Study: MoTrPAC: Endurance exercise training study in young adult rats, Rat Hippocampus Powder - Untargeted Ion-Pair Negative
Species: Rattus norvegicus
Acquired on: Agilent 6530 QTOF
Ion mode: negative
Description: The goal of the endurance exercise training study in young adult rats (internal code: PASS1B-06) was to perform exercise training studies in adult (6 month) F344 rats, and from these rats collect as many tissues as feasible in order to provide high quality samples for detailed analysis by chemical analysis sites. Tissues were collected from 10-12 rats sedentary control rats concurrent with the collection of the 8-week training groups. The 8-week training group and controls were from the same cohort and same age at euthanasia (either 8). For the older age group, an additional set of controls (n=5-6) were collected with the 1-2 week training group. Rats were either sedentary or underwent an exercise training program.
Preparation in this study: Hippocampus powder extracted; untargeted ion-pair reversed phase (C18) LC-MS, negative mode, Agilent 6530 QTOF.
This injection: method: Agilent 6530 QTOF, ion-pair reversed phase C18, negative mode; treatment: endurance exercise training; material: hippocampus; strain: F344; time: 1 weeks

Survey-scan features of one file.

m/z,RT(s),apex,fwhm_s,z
498.981,160,9.0e2,11,-
532.921,160,8.7e2,15,-
587.001,161,1.0e3,16,-
117.929,162,9.3e2,9,-
234.975,163,1.0e3,18,-
939.998,168,8.8e2,22,-
982.008,174,2.1e3,21,-
504.999,184,8.8e2,33,-
159.940,188,8.8e2,34,-
574.951,191,1.1e3,11,-
217.003,195,1.5e3,10,-
498.983,196,1.3e3,24,-
102.976,196,1.2e3,27,-
576.938,196,1.1e3,24,-
381.007,196,9.6e2,7,-
299.005,196,8.9e2,19,-
638.973,197,1.2e3,20,-
558.963,197,9.2e2,7,-
580.983,198,1.2e3,11,-
692.915,198,9.2e2,7,-
529.923,200,1.1e3,20,-
429.948,200,9.0e2,13,-
234.976,204,1.1e3,28,-
674.939,204,1.1e3,32,-
474.967,204,1.1e3,17,-
965.998,204,9.0e2,47,-
598.958,205,1.1e3,22,-
199.851,207,9.5e2,15,-
516.955,209,1.7e3,16,-
118.924,210,9.8e2,20,-
436.108,215,1.5e3,8,-
537.027,215,1.4e3,5,-
1079.941,215,1.2e3,27,-
725.034,215,9.0e2,5,-
117.929,215,8.9e2,24,-
500.081,216,1.5e3,5,-
353.029,216,1.3e3,29,-
718.019,216,1.0e3,8,-
366.999,219,4.2e3,12,1
228.961,219,1.1e3,14,-
516.047,220,1.1e3,8,-
293.099,221,1.5e3,7,-
165.961,221,1.4e3,13,-
98.025,221,1.1e3,15,-
243.977,222,1.4e3,16,-
267.074,222,1.4e3,16,-
332.048,222,1.0e3,6,-
113.927,222,9.9e2,10,-
181.976,223,2.0e3,15,-
184.972,224,4.1e3,18,-
1067.047,224,1.1e3,17,-
346.012,224,1.0e3,12,-
130.929,224,9.2e2,12,-
351.015,224,8.7e2,17,-
315.081,225,2.7e3,18,1
247.972,225,1.9e3,4,-
213.966,225,1.3e3,12,-
478.099,225,1.2e3,20,-
185.972,225,9.7e2,16,-
97.932,226,9.6e2,7,-
349.020,227,1.7e3,17,-
678.063,227,1.2e3,23,-
227.961,228,4.1e3,15,-
100.934,228,3.6e3,17,-
202.984,229,1.1e3,14,-
515.046,235,1.5e3,11,-
700.046,235,1.3e3,12,1
337.063,236,1.6e3,6,-
718.020,236,9.7e2,11,-
522.064,237,1.2e3,12,-
537.026,237,1.2e3,7,-
685.080,237,1.1e3,4,-
909.037,237,1.1e3,7,1
706.062,237,1.0e3,7,1
741.003,237,1.0e3,5,-
891.062,238,9.1e2,3,-
194.906,241,1.1e3,5,-
199.851,241,1.1e3,12,-
130.945,243,1.6e3,11,-
117.929,245,1.0e3,11,-
102.976,248,1.0e3,13,-
216.854,249,1.1e3,15,-
118.925,249,9.8e2,11,-
217.003,249,9.3e2,9,-
698.214,254,1.4e3,6,-
415.121,254,1.2e3,6,-
232.957,256,1.8e3,9,-
317.979,256,1.1e3,17,-
639.973,257,1.1e3,13,-
320.987,258,1.5e3,9,-
472.999,258,1.2e3,12,1
318.986,258,1.1e3,12,-
101.933,258,9.5e2,8,-
636.967,258,9.5e2,7,1
125.965,259,3.8e3,8,-
100.934,259,3.3e3,9,-
133.924,259,1.9e3,9,-
442.070,259,1.3e3,14,-
622.002,259,1.3e3,10,-
88.040,259,1.1e3,7,-
113.927,259,8.9e2,10,-
169.955,260,1.1e3,8,-
322.983,260,8.7e2,8,-
643.979,261,9.8e2,12,-
498.172,268,1.6e3,10,-
365.136,270,1.3e3,15,-
216.854,271,1.4e3,28,-
194.906,271,9.7e2,16,-
529.924,272,1.2e3,7,-
118.925,275,2.1e3,32,-
234.974,276,1.1e3,12,-
99.926,279,1.8e3,23,-
199.852,279,1.6e3,18,-
141.017,279,1.2e3,23,-
246.074,279,1.0e3,7,-
404.063,279,8.7e2,12,-
102.976,280,2.6e3,15,-
130.944,280,2.6e3,8,-
442.083,280,1.3e3,9,-
634.975,280,1.0e3,13,-
504.041,280,9.7e2,6,-
552.978,280,8.8e2,15,-
965.998,281,2.8e3,4,-
1062.012,281,2.1e3,5,-
201.957,281,1.6e3,10,-
427.119,281,1.2e3,8,-
1035.933,282,1.5e3,5,-
609.096,282,9.2e2,9,-
580.024,283,1.1e3,9,-
159.940,284,1.6e3,16,-
516.954,286,1.0e3,12,-
474.967,288,1.1e3,9,-
652.179,289,1.1e3,16,-
1033.991,291,9.3e2,12,-
606.037,292,1.9e3,18,1
574.947,293,8.9e2,26,-
569.103,294,3.4e3,16,1
234.975,294,1.1e3,14,-
623.883,294,8.7e2,10,-
428.027,295,4.1e3,12,-
997.188,295,1.6e3,12,1
603.041,295,1.4e3,19,-
660.053,295,1.2e3,18,-
601.039,295,9.4e2,6,-
975.206,296,3.1e3,8,1
117.929,296,1.2e3,27,-
651.102,296,9.5e2,7,-
556.972,296,8.9e2,36,-
627.016,297,1.2e3,15,-
383.114,297,1.1e3,10,-
657.946,297,8.8e2,23,-
645.089,298,2.2e3,12,-
634.154,298,1.0e3,17,-
585.072,298,9.7e2,12,-
217.003,299,1.7e3,11,-
601.043,299,9.0e2,8,-
447.918,301,1.1e3,5,-
131.945,304,9.5e2,9,-
611.922,304,9.2e2,22,-
132.923,306,1.1e3,18,-
429.949,308,9.3e2,43,-
216.853,309,1.0e3,29,-
447.921,309,9.1e2,17,-
529.925,310,1.3e3,38,-
491.965,311,1.1e3,13,-
199.851,312,1.3e3,21,-
1040.038,313,1.8e3,51,-
557.986,313,1.6e3,13,-
560.991,314,1.0e3,15,-
891.113,315,2.9e3,9,1
544.977,315,1.9e3,15,1
944.027,315,9.2e2,9,1
467.035,316,1.9e3,8,-
544.982,316,1.8e3,10,1
134.895,316,1.2e3,45,-
558.990,316,1.1e3,14,-
579.971,316,9.2e2,17,-
543.021,317,1.7e3,9,-
913.094,317,1.4e3,10,-
549.038,317,1.1e3,9,-
201.958,318,1.2e3,14,-
159.940,319,1.0e3,11,-
474.967,319,9.3e2,21,-
141.016,320,9.8e2,14,-
234.976,320,9.0e2,26,-
779.120,322,1.3e3,4,-
333.060,324,2.4e3,5,-
135.030,326,2.5e3,6,-
241.013,327,9.4e2,6,-
1033.989,330,1.3e3,23,-
1122.958,330,9.4e2,15,-
435.959,333,3.5e3,8,-
595.936,333,2.3e3,5,-
517.975,333,1.9e3,7,-
449.974,333,1.6e3,5,-
465.066,334,2.5e3,6,-
417.948,334,2.1e3,9,1
696.969,334,1.7e3,4,1
569.064,334,1.6e3,6,-
469.035,334,1.5e3,7,-
686.885,334,8.9e2,12,-
1023.981,335,1.1e3,7,-
447.016,335,9.1e2,8,-
189.004,336,2.5e3,10,-
449.070,336,2.0e3,6,-
347.025,336,1.8e3,5,-
304.078,336,1.3e3,7,-
792.943,336,1.0e3,6,-
728.914,336,9.6e2,4,-
692.897,336,8.9e2,11,-
628.883,337,2.0e3,7,1
444.093,337,1.4e3,5,-
596.943,338,3.2e3,16,1
826.898,338,1.0e3,14,-
575.968,338,9.5e2,9,-
630.896,339,1.8e3,7,1
632.911,339,1.4e3,10,-
828.915,339,1.0e3,9,-
403.969,339,8.8e2,12,-
401.953,340,1.3e3,11,1
381.031,340,1.2e3,10,-
796.971,340,1.2e3,11,-
365.036,340,1.1e3,10,-
897.992,340,1.0e3,7,-
511.028,341,3.8e3,10,1
129.020,341,3.1e3,18,-
494.021,341,1.8e3,11,-
723.975,341,1.8e3,9,1
112.988,341,1.6e3,12,-
422.928,341,1.6e3,18,-
895.982,341,1.4e3,9,1
351.057,341,1.3e3,7,-
117.020,341,1.3e3,11,-
794.956,341,1.3e3,13,-
57.035,341,1.2e3,5,-
830.924,341,1.1e3,8,1
565.036,341,9.9e2,6,-
266.090,342,4.0e3,7,1
142.999,342,2.5e3,15,-
115.004,342,1.7e3,7,-
99.009,342,1.5e3,14,-
721.961,342,1.3e3,10,-
815.040,342,9.9e2,6,-
238.996,342,8.7e2,11,-
647.137,343,2.3e3,9,-
738.203,343,2.1e3,7,1
721.969,343,1.3e3,8,-
516.008,343,1.1e3,7,-
690.024,343,1.0e3,11,-
380.031,344,3.0e3,10,-
645.122,344,2.2e3,7,1
373.040,344,1.4e3,8,-
1109.308,344,1.1e3,8,1
699.046,344,1.1e3,9,-
145.015,344,9.3e2,7,-
538.019,344,8.8e2,6,-
471.105,347,1.4e3,9,-
462.032,347,1.2e3,5,-
87.009,348,1.9e3,11,-
628.881,348,9.1e2,4,-
367.052,350,1.3e3,7,-
147.030,351,3.0e3,8,-
209.031,352,3.5e3,8,-
522.108,352,2.6e3,4,-
59.015,352,1.6e3,5,-
535.027,352,1.4e3,4,-
540.118,352,1.3e3,4,-
484.129,352,1.1e3,4,-
982.992,352,8.8e2,12,-
102.976,353,3.3e3,5,-
671.124,353,2.0e3,4,-
1135.335,353,1.7e3,6,-
655.155,353,1.2e3,4,-
1023.980,354,2.8e3,8,-
429.058,355,2.8e3,5,-
526.034,355,2.2e3,4,-
444.819,356,2.1e3,3,-
504.052,356,1.9e3,4,-
800.003,356,1.6e3,11,-
1017.967,356,1.4e3,8,-
897.980,356,1.4e3,8,-
759.723,356,1.3e3,5,-
850.892,356,1.1e3,3,-
625.012,356,1.1e3,6,-
484.093,356,1.1e3,8,-
702.028,356,9.5e2,8,-
1112.021,356,9.4e2,7,-
888.631,357,3.4e3,5,-
820.966,357,2.4e3,5,1
443.812,357,2.1e3,4,-
196.951,357,1.6e3,5,-
343.022,357,1.5e3,4,-
857.701,357,1.0e3,6,-
602.029,357,8.7e2,5,-
684.832,358,3.1e3,4,-
512.835,358,2.3e3,5,-
778.024,358,1.8e3,4,-
790.655,358,1.5e3,4,-
216.929,358,1.2e3,9,-
608.837,358,1.1e3,7,-
412.883,359,4.2e3,7,-
618.162,359,2.7e3,5,1
510.859,359,2.5e3,6,-
428.848,359,1.9e3,10,-
388.065,359,1.8e3,6,-
688.070,359,1.4e3,6,-
716.139,360,2.6e3,5,-
314.906,360,2.5e3,9,-
836.097,360,1.4e3,4,-
934.072,360,1.3e3,4,-
940.713,360,9.0e2,5,-
630.818,362,4.0e3,8,-
842.736,362,3.8e3,8,-
728.795,362,2.5e3,7,-
611.143,362,1.4e3,14,-
762.732,362,1.1e3,9,-
956.678,362,1.1e3,8,-
434.864,363,2.1e3,7,-
962.694,364,2.0e3,7,-
858.702,364,1.1e3,8,-
864.718,365,2.2e3,9,-
646.784,365,2.0e3,11,-
124.991,366,2.1e3,4,-
750.777,366,2.0e3,10,-
652.799,366,1.3e3,11,-
766.743,366,9.8e2,13,-
553.139,367,1.4e3,7,-
848.750,367,1.2e3,9,-
956.974,369,3.2e3,22,-
456.011,370,1.2e3,16,-
155.866,371,1.2e3,10,-
906.810,371,9.0e2,6,-
792.873,371,8.8e2,6,-
694.894,372,2.6e3,5,-
688.875,372,1.0e3,7,-
710.861,372,9.1e2,7,-
856.946,373,2.9e3,5,-
476.959,373,2.1e3,7,-
976.905,373,1.7e3,9,-
970.887,373,1.7e3,5,-
574.936,373,1.6e3,7,-
596.916,373,1.5e3,8,-
814.852,373,1.4e3,7,-
485.098,373,1.3e3,8,-
752.953,373,1.3e3,13,-
850.931,373,1.1e3,13,1
808.834,373,1.0e3,7,-
1068.867,373,9.6e2,3,-
1096.861,373,8.8e2,4,-
1019.000,374,2.9e3,6,-
758.970,374,2.6e3,8,-
736.988,374,2.5e3,8,-
135.895,374,2.0e3,14,-
1132.940,374,1.3e3,10,-
1040.982,374,1.2e3,11,-
1034.969,374,1.2e3,12,-
1090.846,374,1.1e3,11,-
716.875,374,1.1e3,5,-
1175.033,374,9.3e2,10,-
921.022,375,3.5e3,11,1
779.081,375,2.7e3,7,1
899.040,375,1.7e3,12,-
872.912,375,1.4e3,13,-
878.928,375,1.4e3,8,-
1012.984,375,1.3e3,12,-
1181.047,375,1.2e3,11,1
1138.957,375,1.2e3,6,-
96.970,375,1.0e3,5,-
774.936,375,8.7e2,12,-
1083.075,376,2.4e3,6,-
660.992,376,1.7e3,14,-
654.980,376,1.5e3,6,-
357.000,376,1.3e3,8,-
823.047,376,1.2e3,8,-
936.986,376,9.6e2,8,-
541.034,377,3.7e3,12,1
153.869,377,1.3e3,11,-
817.030,377,1.2e3,7,-
523.099,377,1.1e3,5,-
378.981,378,1.1e3,16,-
358.948,379,1.0e3,15,-
243.969,384,1.5e3,10,-
406.318,389,1.2e3,14,-
1011.029,390,2.8e3,15,1
419.049,391,1.9e3,7,-
531.061,392,1.4e3,8,-
389.037,392,1.1e3,5,-
582.144,393,1.1e3,6,-
501.052,393,1.0e3,10,-
489.042,394,3.0e3,6,-
328.936,394,9.6e2,7,-
525.073,395,3.3e3,7,-
579.073,395,2.8e3,8,1
483.048,395,2.4e3,7,-
801.063,395,2.2e3,8,1
921.021,395,1.7e3,7,-
831.074,395,1.4e3,7,-
807.081,395,1.2e3,8,-
371.035,395,1.2e3,9,-
1083.074,395,1.1e3,7,-
